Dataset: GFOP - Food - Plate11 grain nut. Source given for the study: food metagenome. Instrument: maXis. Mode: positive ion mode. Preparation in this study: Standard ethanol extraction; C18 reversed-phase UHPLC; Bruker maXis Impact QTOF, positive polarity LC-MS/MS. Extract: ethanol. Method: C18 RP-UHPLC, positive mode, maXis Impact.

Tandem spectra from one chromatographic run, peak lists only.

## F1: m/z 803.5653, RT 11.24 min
146.982;15%, 184.073;42%, 521.307;9%, 522.309;2%, 523.326;6%, 603.538;6%, 625.521;13%, 749.507;16%, 799.479;3%, 800.485;8%, 800.619;4%, 801.482;2%, 801.589;3%, 803.564;100%

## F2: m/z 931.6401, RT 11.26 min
87.046;3%, 99.081;2%, 117.090;2%, 504.347;2%, 533.329;2%, 563.378;2%, 577.522;2%, 579.536;2%, 591.377;2%, 603.534;2%, 679.464;2%, 707.454;2%, 738.499;2%, 765.497;3%, 853.593;2%, 928.140;2%, 928.640;2%, 929.144;2%, 929.670;2%, 931.640;100%

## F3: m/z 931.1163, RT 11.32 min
87.044;3%, 157.120;2%, 200.123;2%, 337.157;2%, 359.207;2%, 417.243;4%, 475.289;4%, 533.338;3%, 576.506;1%, 591.368;2%, 592.360;2%, 649.412;3%, 707.464;2%, 765.488;2%, 823.550;2%, 928.147;2%, 928.638;4%, 931.119;100%

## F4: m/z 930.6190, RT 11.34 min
200.119;2%, 475.289;2%, 533.324;2%, 575.504;2%, 579.541;2%, 591.374;3%, 603.526;4%, 604.538;2%, 649.413;3%, 650.416;2%, 679.469;2%, 707.453;2%, 708.461;3%, 765.507;4%, 823.537;3%, 881.585;3%, 908.122;2%, 928.129;2%, 928.637;3%, 930.617;100%

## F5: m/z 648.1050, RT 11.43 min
438.281;4%, 447.297;4%, 648.104;100%

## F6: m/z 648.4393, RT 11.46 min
409.764;2%, 447.294;2%, 496.336;3%, 496.830;2%, 632.406;2%, 648.440;100%

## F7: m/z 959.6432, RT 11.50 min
157.121;4%, 417.238;2%, 418.249;2%, 533.325;3%, 591.386;3%, 621.418;2%, 649.416;3%, 707.455;3%, 765.497;4%, 795.562;3%, 959.638;100%

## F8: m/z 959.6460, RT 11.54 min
157.121;4%, 475.285;2%, 707.454;4%, 823.546;2%, 957.174;2%, 959.638;100%

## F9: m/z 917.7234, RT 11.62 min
279.229;2%, 319.223;7%, 320.230;1%, 321.239;1%, 599.514;2%, 600.510;2%, 601.514;2%, 615.499;2%, 637.476;10%, 638.479;4%, 639.497;2%, 915.699;2%, 917.719;100%

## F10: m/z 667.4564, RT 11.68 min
447.290;4%, 467.308;4%, 475.291;4%, 505.324;4%, 651.774;6%, 667.453;100%

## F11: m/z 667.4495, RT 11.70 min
447.298;2%, 467.307;2%, 475.284;2%, 652.111;2%, 667.450;100%

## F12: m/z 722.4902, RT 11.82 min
439.202;2%, 495.266;16%, 496.269;4%, 551.328;21%, 552.333;8%, 607.391;22%, 608.395;8%, 663.454;16%, 664.456;9%, 665.460;2%, 685.436;100%, 686.440;28%, 687.443;2%

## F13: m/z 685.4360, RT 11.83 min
685.436;100%

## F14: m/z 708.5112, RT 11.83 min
439.204;10%, 440.213;2%, 495.267;63%, 496.270;23%, 497.273;3%, 551.329;100%, 552.333;33%, 553.331;5%, 607.391;93%, 608.395;43%, 609.398;9%, 663.455;84%, 664.456;39%, 665.461;10%, 666.461;2%, 708.512;3%

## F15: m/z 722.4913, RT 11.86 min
439.204;3%, 495.267;13%, 496.268;3%, 551.329;18%, 552.331;7%, 607.393;18%, 608.393;8%, 663.452;13%, 664.458;7%, 685.436;100%, 686.439;28%

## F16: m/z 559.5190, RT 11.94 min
310.314;1%, 559.517;100%

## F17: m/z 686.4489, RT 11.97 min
670.785;7%, 686.451;100%

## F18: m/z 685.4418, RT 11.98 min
685.437;100%

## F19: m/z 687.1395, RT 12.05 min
371.239;3%, 685.437;18%, 687.137;100%

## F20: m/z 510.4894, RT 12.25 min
280.263;20%, 298.274;14%, 507.327;6%, 508.583;100%, 510.492;5%

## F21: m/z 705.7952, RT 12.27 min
690.467;25%, 705.801;100%

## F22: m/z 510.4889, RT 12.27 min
280.262;17%, 298.276;16%, 299.282;5%, 508.474;7%, 508.540;20%, 508.583;100%

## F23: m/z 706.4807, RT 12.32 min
690.457;4%, 703.613;4%, 706.481;100%

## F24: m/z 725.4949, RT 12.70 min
625.499;6%, 685.438;18%, 722.472;5%, 725.494;100%

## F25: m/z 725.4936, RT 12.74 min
685.434;9%, 725.498;100%
